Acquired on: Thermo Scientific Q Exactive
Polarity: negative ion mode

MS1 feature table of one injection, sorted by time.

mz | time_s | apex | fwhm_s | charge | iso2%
537.324 | 126 | 1.3e5 | 7 | 1 | -
324.132 | 126 | 2.9e5 | 8 | - | -
841.500 | 126 | 1.5e5 | 6 | 1 | -
840.489 | 126 | 1.2e5 | 6 | - | -
230.013 | 127 | 3.5e5 | 10 | - | -
321.174 | 127 | 3.2e5 | 6 | - | -
317.212 | 127 | 2.0e5 | 5 | 1 | -
263.583 | 127 | 1.4e5 | 5 | 2 | -
324.634 | 127 | 1.1e5 | 7 | - | -
247.082 | 128 | 2.9e5 | 6 | - | -
294.627 | 128 | 1.7e5 | 4 | - | -
471.149 | 128 | 1.1e5 | 7 | - | -
243.992 | 128 | 5.1e5 | 12 | - | -
223.134 | 128 | 4.8e5 | 7 | 1 | -
839.486 | 128 | 2.4e5 | 6 | - | -
315.196 | 128 | 2.3e5 | 6 | 1 | -
280.612 | 128 | 6.5e5 | 6 | 2 | -
279.127 | 128 | 1.5e5 | 6 | 3 | -
284.606 | 129 | 1.6e5 | 5 | 2 | -
224.997 | 129 | 1.6e5 | 10 | - | -
268.997 | 129 | 2.5e5 | 8 | - | -
105.920 | 129 | 2.0e5 | 18 | - | -
287.619 | 129 | 2.0e5 | 5 | - | -
267.008 | 129 | 1.1e5 | 9 | - | -
432.221 | 129 | 6.6e5 | 5 | 1 | -
290.083 | 129 | 3.6e5 | 6 | 2 | -
269.212 | 129 | 1.4e5 | 5 | - | -
373.180 | 130 | 2.9e5 | 5 | 1 | -
257.176 | 130 | 2.4e5 | 5 | 1 | -
551.267 | 130 | 1.7e5 | 8 | 1 | -
560.235 | 130 | 1.4e5 | 6 | - | -
281.619 | 130 | 1.5e5 | 5 | - | -
259.969 | 130 | 1.4e5 | 15 | - | -
183.175 | 130 | 1.3e5 | 5 | - | -
159.056 | 130 | 1.1e5 | 9 | - | -
303.109 | 130 | 5.3e5 | 7 | 2 | -
217.017 | 131 | 3.9e5 | 8 | 1 | -
293.612 | 131 | 2.5e5 | 11 | 2 | -
255.088 | 131 | 1.9e5 | 6 | 2 | -
315.624 | 131 | 1.1e5 | 14 | - | -
304.117 | 131 | 2.0e5 | 9 | 2 | -
203.002 | 132 | 4.2e5 | 8 | 1 | -
497.167 | 132 | 4.2e5 | 5 | 1 | 10
249.078 | 132 | 1.9e5 | 6 | 2 | -
451.273 | 132 | 1.3e5 | 5 | 1 | -
317.125 | 132 | 1.2e5 | 16 | 2 | -
307.627 | 132 | 3.4e5 | 8 | 2 | -
209.118 | 132 | 2.0e5 | 6 | - | -
299.611 | 132 | 1.3e5 | 12 | - | -
241.072 | 133 | 4.4e5 | 6 | 2 | -
239.129 | 133 | 2.3e5 | 6 | 1 | -
207.102 | 134 | 1.2e5 | 6 | - | -
207.012 | 134 | 3.1e5 | 6 | - | -
513.288 | 135 | 2.3e5 | 9 | 1 | -
475.180 | 135 | 2.3e5 | 6 | 1 | -
269.131 | 135 | 1.7e5 | 6 | - | -
301.627 | 135 | 2.7e5 | 7 | 2 | -
221.083 | 135 | 2.4e5 | 5 | 2 | -
309.136 | 136 | 1.4e5 | 7 | - | -
213.012 | 136 | 1.3e5 | 6 | 2 | -
473.164 | 137 | 3.2e5 | 7 | 1 | -
137.024 | 137 | 1.5e5 | 9 | - | -
246.007 | 137 | 5.5e5 | 18 | 1 | -
300.619 | 137 | 3.1e5 | 17 | - | -
181.087 | 137 | 2.3e5 | 7 | - | -
124.991 | 137 | 1.1e5 | 7 | - | -
515.304 | 137 | 1.0e6 | 10 | 1 | -
637.283 | 138 | 2.9e5 | 10 | - | -
430.332 | 138 | 2.6e5 | 5 | - | -
594.221 | 138 | 1.9e5 | 8 | 1 | -
271.228 | 138 | 1.8e5 | 6 | 1 | -
650.278 | 138 | 1.3e5 | 8 | 1 | -
416.317 | 138 | 1.2e5 | 6 | - | -
308.635 | 138 | 3.7e5 | 9 | - | -
277.145 | 138 | 2.0e5 | 9 | - | -
275.593 | 138 | 1.2e5 | 5 | - | -
512.267 | 138 | 1.7e5 | 8 | - | -
402.301 | 138 | 1.6e5 | 4 | 1 | -
289.181 | 138 | 1.1e5 | 6 | - | -
396.348 | 139 | 4.7e5 | 5 | 1 | -
769.502 | 139 | 3.1e5 | 5 | 1 | 13
382.332 | 139 | 1.8e5 | 4 | - | -
232.024 | 139 | 1.3e5 | 5 | - | -
368.316 | 139 | 1.9e5 | 6 | 1 | -
155.001 | 140 | 9.4e5 | 37 | - | -
365.342 | 140 | 6.3e5 | 5 | 1 | -
360.200 | 140 | 5.7e5 | 4 | 1 | -
312.132 | 140 | 2.0e5 | 7 | 2 | -
325.217 | 140 | 1.6e5 | 7 | - | -
285.596 | 140 | 2.9e5 | 5 | - | -
339.216 | 140 | 2.3e5 | 5 | - | -
423.220 | 140 | 1.8e5 | 4 | - | -
337.167 | 140 | 1.6e5 | 4 | - | -
273.098 | 140 | 2.2e5 | 6 | - | -
350.175 | 140 | 1.6e5 | 5 | - | -
355.264 | 141 | 6.6e5 | 5 | 1 | -
303.406 | 141 | 4.5e5 | 3 | - | -
263.130 | 141 | 3.7e5 | 6 | 2 | -
335.295 | 141 | 2.2e5 | 5 | - | -
525.252 | 141 | 1.9e5 | 7 | 1 | -
169.087 | 141 | 1.9e5 | 7 | - | -
325.311 | 141 | 1.7e5 | 6 | - | -
277.028 | 141 | 1.7e5 | 12 | - | -
665.314 | 141 | 1.3e5 | 8 | - | -
691.330 | 141 | 1.2e5 | 10 | - | -
150.056 | 141 | 1.2e5 | 4 | - | -
350.215 | 141 | 1.2e5 | 4 | - | -
473.257 | 141 | 1.2e5 | 6 | - | -
324.180 | 141 | 1.1e5 | 4 | - | -
269.139 | 141 | 7.9e5 | 6 | 1 | -
593.228 | 141 | 7.0e5 | 9 | - | -
311.295 | 141 | 5.9e5 | 5 | - | -
273.185 | 141 | 5.3e5 | 6 | 1 | -
337.310 | 141 | 5.2e5 | 5 | - | -
357.279 | 141 | 4.2e5 | 5 | 1 | -
333.279 | 141 | 3.5e5 | 6 | - | -
363.327 | 141 | 2.8e5 | 4 | 1 | -
457.153 | 141 | 2.7e5 | 5 | - | -
655.472 | 141 | 2.4e5 | 3 | 1 | -
348.141 | 141 | 2.1e5 | 5 | - | -
392.317 | 141 | 1.5e5 | 4 | - | -
351.326 | 141 | 1.2e5 | 3 | - | -
345.243 | 141 | 2.5e5 | 6 | 1 | -
283.191 | 141 | 2.1e5 | 9 | - | -
468.621 | 141 | 1.9e5 | 4 | - | -
363.209 | 141 | 1.8e5 | 4 | - | -
276.138 | 141 | 1.7e5 | 6 | - | -
311.286 | 141 | 1.2e5 | 5 | - | -
255.992 | 141 | 1.2e5 | 5 | - | -
631.472 | 141 | 6.1e5 | 3 | - | -
576.229 | 141 | 2.9e5 | 5 | - | -
250.027 | 141 | 1.2e5 | 5 | - | -
657.487 | 141 | 1.2e5 | 3 | - | -
287.202 | 141 | 1.2e5 | 3 | - | -
285.186 | 141 | 1.1e5 | 5 | - | -
323.188 | 142 | 4.9e5 | 5 | - | -
305.124 | 142 | 4.9e5 | 7 | 2 | -
225.113 | 142 | 2.4e5 | 9 | - | -
314.215 | 142 | 1.5e5 | 4 | - | -
312.298 | 142 | 1.5e5 | 4 | - | -
301.052 | 142 | 1.3e5 | 6 | - | -
633.487 | 142 | 2.4e5 | 3 | 1 | -
323.295 | 142 | 1.2e5 | 6 | - | -
441.267 | 142 | 1.1e5 | 5 | - | -
288.609 | 142 | 8.6e5 | 7 | 2 | -
607.472 | 142 | 5.2e5 | 3 | 1 | -
263.013 | 142 | 3.5e5 | 13 | - | -
468.120 | 142 | 3.4e5 | 5 | - | -
632.476 | 142 | 2.5e5 | 3 | - | -
96.960 | 142 | 2.3e5 | 10 | - | -
370.153 | 142 | 2.0e5 | 3 | - | -
112.971 | 142 | 2.0e5 | 4 | - | -
304.068 | 142 | 1.6e5 | 3 | - | -
80.965 | 142 | 1.2e5 | 7 | - | -
215.165 | 142 | 1.2e5 | 6 | - | -
402.231 | 142 | 1.2e5 | 3 | - | -
153.981 | 143 | 6.2e5 | 16 | - | -
331.255 | 143 | 6.0e5 | 4 | - | -
182.045 | 143 | 4.7e5 | 8 | - | -
611.504 | 143 | 3.8e5 | 4 | 1 | -
609.488 | 143 | 3.3e5 | 3 | 1 | -
399.220 | 143 | 3.0e5 | 4 | - | -
377.236 | 143 | 2.9e5 | 6 | - | -
199.097 | 143 | 2.9e5 | 5 | - | -
613.519 | 143 | 2.3e5 | 4 | 1 | -
355.166 | 143 | 1.7e5 | 5 | - | -
324.200 | 143 | 1.6e5 | 5 | - | -
567.535 | 143 | 9.9e5 | 4 | - | -
295.264 | 143 | 9.2e5 | 5 | - | -
343.285 | 143 | 8.4e5 | 5 | 1 | -
233.012 | 143 | 2.3e5 | 5 | - | -
605.456 | 143 | 2.0e5 | 4 | 1 | -
291.196 | 143 | 1.4e5 | 3 | - | -
453.231 | 143 | 1.3e5 | 5 | - | -
569.278 | 143 | 1.3e5 | 11 | - | -
489.324 | 143 | 1.2e5 | 2 | - | -
255.133 | 143 | 9.4e5 | 6 | - | -
254.623 | 143 | 8.9e5 | 6 | 2 | -
379.252 | 143 | 7.6e5 | 5 | 1 | -
587.504 | 143 | 6.7e5 | 4 | 1 | -
315.232 | 143 | 5.6e5 | 4 | - | -
317.249 | 143 | 1.9e5 | 5 | - | -
589.518 | 143 | 1.8e5 | 3 | - | -
509.257 | 143 | 1.5e5 | 4 | - | -
138.056 | 143 | 1.4e5 | 5 | - | -
84.951 | 143 | 1.1e5 | 4 | - | -
561.488 | 144 | 5.2e5 | 4 | 1 | -
321.172 | 144 | 3.7e5 | 5 | - | -
303.606 | 144 | 2.6e5 | 6 | - | -
286.184 | 144 | 2.2e5 | 5 | - | -
316.632 | 144 | 2.2e5 | 6 | - | -
331.190 | 144 | 1.8e5 | 5 | - | -
191.180 | 144 | 1.8e5 | 4 | - | -
529.282 | 144 | 1.7e5 | 5 | - | -
339.253 | 144 | 1.6e5 | 2 | - | -
196.994 | 144 | 1.3e5 | 2 | - | -
591.535 | 144 | 1.2e5 | 3 | - | -
565.519 | 144 | 9.4e5 | 4 | 1 | -
233.154 | 144 | 9.0e5 | 5 | 1 | -
559.472 | 144 | 7.1e5 | 4 | - | -
585.488 | 144 | 6.2e5 | 4 | 1 | -
327.959 | 144 | 6.2e5 | 5 | - | -
480.278 | 144 | 5.6e5 | 6 | 1 | -
335.152 | 144 | 5.2e5 | 6 | 2 | -
568.538 | 144 | 4.0e5 | 4 | - | -
341.269 | 144 | 3.0e5 | 5 | - | -
381.058 | 144 | 2.9e5 | 5 | - | -
348.160 | 144 | 2.7e5 | 3 | - | -
296.267 | 144 | 2.3e5 | 6 | - | -
300.200 | 144 | 2.0e5 | 4 | - | -
271.145 | 144 | 1.9e5 | 4 | - | -
289.217 | 144 | 1.7e5 | 2 | - | -
143.071 | 144 | 1.5e5 | 4 | - | -
474.231 | 144 | 1.3e5 | 3 | - | -
801.491 | 144 | 1.2e5 | 3 | - | -
267.232 | 144 | 9.2e5 | 6 | 1 | -
583.472 | 144 | 5.1e5 | 4 | 1 | -
348.678 | 144 | 4.2e5 | 7 | - | -
511.272 | 144 | 3.5e5 | 6 | - | -
393.240 | 144 | 3.2e5 | 5 | - | -
326.121 | 144 | 2.9e5 | 4 | - | -
293.248 | 144 | 2.4e5 | 6 | - | -
255.635 | 144 | 2.1e5 | 6 | - | -
96.960 | 144 | 2.0e5 | 1 | - | -
189.165 | 144 | 1.8e5 | 2 | - | -
449.138 | 144 | 1.6e5 | 3 | - | -
581.457 | 144 | 1.4e5 | 2 | - | -
315.625 | 144 | 1.4e5 | 5 | - | -
358.169 | 144 | 1.2e5 | 5 | - | -
557.457 | 144 | 1.2e5 | 4 | - | -
294.619 | 145 | 5.5e5 | 7 | 2 | -
390.161 | 145 | 1.7e5 | 2 | - | -
393.267 | 145 | 1.5e5 | 4 | - | -
223.097 | 145 | 1.3e5 | 9 | - | -
245.155 | 145 | 1.2e5 | 3 | - | -
339.289 | 145 | 1.1e5 | 3 | - | -
444.163 | 145 | 3.3e5 | 5 | - | -
560.475 | 145 | 2.7e5 | 4 | - | -
487.342 | 145 | 2.4e5 | 4 | - | -
271.228 | 145 | 2.3e5 | 5 | - | -
249.185 | 145 | 2.1e5 | 4 | - | -
366.210 | 145 | 1.5e5 | 4 | - | -
265.217 | 145 | 1.4e5 | 6 | - | -
461.293 | 145 | 1.3e5 | 3 | - | -
342.176 | 145 | 1.3e5 | 5 | - | -
351.220 | 145 | 8.4e5 | 5 | 1 | -
254.221 | 145 | 7.0e5 | 5 | - | -
404.150 | 145 | 2.3e5 | 8 | - | -
399.089 | 145 | 2.3e5 | 4 | - | -
525.488 | 145 | 1.5e5 | 2 | - | -
334.143 | 145 | 1.4e5 | 1 | - | -
328.664 | 145 | 5.8e5 | 10 | - | -
281.403 | 145 | 3.4e5 | 5 | - | -
251.201 | 145 | 2.6e5 | 5 | - | -
96.960 | 145 | 2.2e5 | 1 | - | -
457.331 | 145 | 1.9e5 | 5 | - | -
595.271 | 145 | 1.8e5 | 3 | - | -
247.170 | 145 | 1.7e5 | 6 | - | -
275.045 | 145 | 1.5e5 | 6 | - | -
270.077 | 145 | 1.3e5 | 5 | - | -
275.201 | 146 | 4.1e5 | 5 | - | -
255.630 | 146 | 3.0e5 | 5 | 2 | -
163.040 | 146 | 2.6e5 | 6 | - | -
349.167 | 146 | 2.5e5 | 4 | 2 | -
485.326 | 146 | 2.3e5 | 6 | - | -
239.108 | 146 | 2.3e5 | 2 | - | -
366.969 | 146 | 1.7e5 | 4 | - | -
149.024 | 146 | 1.7e5 | 5 | - | -
284.111 | 146 | 1.6e5 | 3 | - | -
294.985 | 146 | 1.4e5 | 9 | - | -
446.326 | 146 | 1.2e5 | 4 | - | -
348.177 | 146 | 9.3e5 | 6 | 1 | -
289.616 | 146 | 6.5e5 | 7 | 2 | -
578.245 | 146 | 4.8e5 | 5 | 1 | -
545.314 | 146 | 2.9e5 | 7 | - | -
249.150 | 146 | 2.9e5 | 6 | - | -
272.168 | 146 | 2.6e5 | 4 | - | -
251.013 | 146 | 2.5e5 | 6 | - | -
171.102 | 146 | 2.5e5 | 6 | - | -
258.241 | 146 | 2.4e5 | 4 | - | -
279.377 | 146 | 1.7e5 | 3 | - | -
180.030 | 146 | 1.6e5 | 12 | - | -
335.169 | 146 | 1.6e5 | 3 | - | -
375.256 | 146 | 1.3e5 | 3 | - | -
375.221 | 146 | 2.6e5 | 5 | - | -
207.139 | 146 | 2.1e5 | 5 | - | -
355.167 | 146 | 1.3e5 | 3 | - | -
302.617 | 146 | 1.3e5 | 2 | - | -
357.149 | 147 | 5.2e5 | 4 | 1 | -
239.201 | 147 | 2.1e5 | 7 | - | -
237.185 | 147 | 2.0e5 | 5 | - | -
623.304 | 147 | 1.4e5 | 4 | - | -
341.671 | 147 | 5.6e5 | 7 | - | -
352.158 | 147 | 1.1e5 | 3 | - | -
223.170 | 147 | 8.5e5 | 5 | 1 | -
258.153 | 147 | 7.3e5 | 5 | - | -
367.166 | 147 | 1.7e5 | 5 | - | -
501.215 | 147 | 1.6e5 | 5 | - | -
295.133 | 147 | 1.2e5 | 3 | - | -
343.227 | 148 | 8.8e5 | 6 | - | -
356.171 | 148 | 4.4e5 | 5 | 1 | -
236.105 | 148 | 3.9e5 | 4 | - | -
451.150 | 148 | 3.0e5 | 8 | 1 | -
149.133 | 148 | 2.0e5 | 5 | - | -
187.134 | 148 | 1.3e5 | 5 | - | -
239.165 | 148 | 1.2e5 | 5 | - | -
221.154 | 148 | 4.9e5 | 6 | 1 | -
214.189 | 148 | 1.6e5 | 5 | - | -
552.299 | 148 | 1.6e5 | 5 | - | -
133.991 | 148 | 1.5e5 | 8 | - | -
220.146 | 148 | 1.2e5 | 5 | - | -
313.238 | 148 | 1.5e5 | 5 | - | -
399.184 | 148 | 1.3e5 | 7 | - | -
259.156 | 148 | 1.2e5 | 6 | - | -
291.124 | 149 | 4.1e5 | 5 | - | -
225.186 | 149 | 2.8e5 | 6 | - | -
258.991 | 149 | 2.5e5 | 6 | - | -
263.141 | 149 | 1.4e5 | 5 | - | -
83.025 | 149 | 1.0e6 | 4 | - | -
193.123 | 149 | 7.0e5 | 5 | 1 | -
221.082 | 149 | 6.2e5 | 5 | 1 | -
255.106 | 149 | 3.6e5 | 3 | - | -
344.231 | 149 | 2.1e5 | 6 | - | -
154.014 | 149 | 2.0e5 | 12 | - | -
314.582 | 149 | 1.9e5 | 5 | - | -
283.116 | 149 | 1.2e5 | 5 | - | -
546.318 | 149 | 1.1e5 | 8 | - | -
401.200 | 149 | 5.4e5 | 6 | 1 | -
173.118 | 149 | 1.2e5 | 10 | - | -
334.663 | 149 | 1.1e5 | 4 | - | -
357.101 | 150 | 5.1e5 | 5 | 1 | -
531.299 | 150 | 7.4e5 | 7 | - | -
315.196 | 150 | 6.6e5 | 6 | - | -
417.195 | 150 | 3.1e5 | 6 | - | -
334.162 | 150 | 2.5e5 | 5 | - | -
283.987 | 150 | 2.0e5 | 6 | - | -
240.106 | 151 | 6.9e5 | 5 | - | -
327.154 | 151 | 4.8e5 | 6 | 2 | -
387.238 | 151 | 3.5e5 | 6 | 1 | -
276.029 | 151 | 2.5e5 | 4 | - | -
273.091 | 151 | 1.6e5 | 5 | - | -
316.200 | 151 | 1.6e5 | 5 | - | -
329.671 | 151 | 2.7e5 | 7 | - | -
532.302 | 151 | 2.4e5 | 7 | - | -
197.154 | 151 | 2.2e5 | 7 | - | -
134.894 | 151 | 2.0e5 | 17 | - | -
230.122 | 152 | 3.2e5 | 5 | - | -
317.212 | 152 | 2.9e5 | 8 | 1 | -
293.212 | 152 | 1.8e5 | 7 | - | -
340.161 | 152 | 1.2e5 | 6 | 2 | -
319.227 | 152 | 3.2e5 | 12 | - | -
241.110 | 152 | 1.1e5 | 5 | - | -
185.154 | 153 | 8.1e5 | 7 | 1 | -
297.614 | 153 | 6.0e5 | 6 | 2 | -
363.165 | 153 | 1.9e5 | 6 | - | -
299.259 | 153 | 8.2e5 | 7 | - | -
594.240 | 153 | 7.1e5 | 5 | 1 | 8
329.170 | 153 | 6.4e5 | 9 | 1 | -
274.048 | 153 | 4.2e5 | 4 | 2 | -
255.197 | 153 | 2.7e5 | 6 | 1 | -
329.086 | 153 | 2.0e5 | 6 | - | -
549.103 | 153 | 1.9e5 | 4 | 1 | -
697.318 | 153 | 1.7e5 | 8 | - | -
508.303 | 153 | 1.3e5 | 5 | - | -
263.130 | 154 | 4.5e5 | 8 | 2 | -
257.176 | 154 | 1.7e5 | 6 | - | -
274.099 | 154 | 2.4e5 | 5 | 2 | -
350.175 | 154 | 1.3e5 | 7 | - | -
246.991 | 154 | 6.0e5 | 6 | - | -
169.123 | 154 | 2.0e5 | 8 | - | -
461.249 | 155 | 9.1e5 | 6 | 2 | -
188.035 | 155 | 7.6e5 | 16 | - | -
167.107 | 155 | 1.3e5 | 9 | - | -
923.504 | 155 | 3.0e5 | 6 | 1 | 24
264.138 | 155 | 2.5e5 | 5 | - | -
300.262 | 155 | 1.8e5 | 7 | - | -
351.164 | 155 | 1.2e5 | 10 | 2 | -
142.917 | 156 | 5.0e5 | 9 | - | -
295.228 | 156 | 4.2e5 | 8 | - | -
347.116 | 156 | 2.3e5 | 6 | 2 | -
331.191 | 156 | 1.2e5 | 10 | - | -
249.051 | 156 | 1.1e5 | 6 | - | -
140.919 | 156 | 4.6e5 | 10 | - | -
282.096 | 156 | 1.4e5 | 6 | - | -
695.239 | 156 | 5.7e5 | 5 | 1 | -
253.144 | 157 | 7.0e5 | 5 | 1 | -
241.181 | 157 | 1.6e5 | 5 | - | -
417.231 | 157 | 8.6e5 | 5 | 1 | -
343.149 | 157 | 5.2e5 | 8 | 2 | -
216.106 | 157 | 3.8e5 | 6 | - | -
209.154 | 157 | 2.9e5 | 5 | - | -
222.091 | 157 | 1.6e5 | 8 | - | -
309.243 | 157 | 1.2e5 | 5 | - | -
469.226 | 157 | 1.6e5 | 6 | - | -
402.020 | 157 | 1.5e5 | 9 | - | -
356.157 | 157 | 1.4e5 | 7 | - | -
153.092 | 158 | 4.4e5 | 5 | - | -
532.276 | 158 | 1.6e5 | 7 | - | -
225.062 | 158 | 2.2e5 | 6 | - | -
259.075 | 158 | 1.7e5 | 6 | - | -
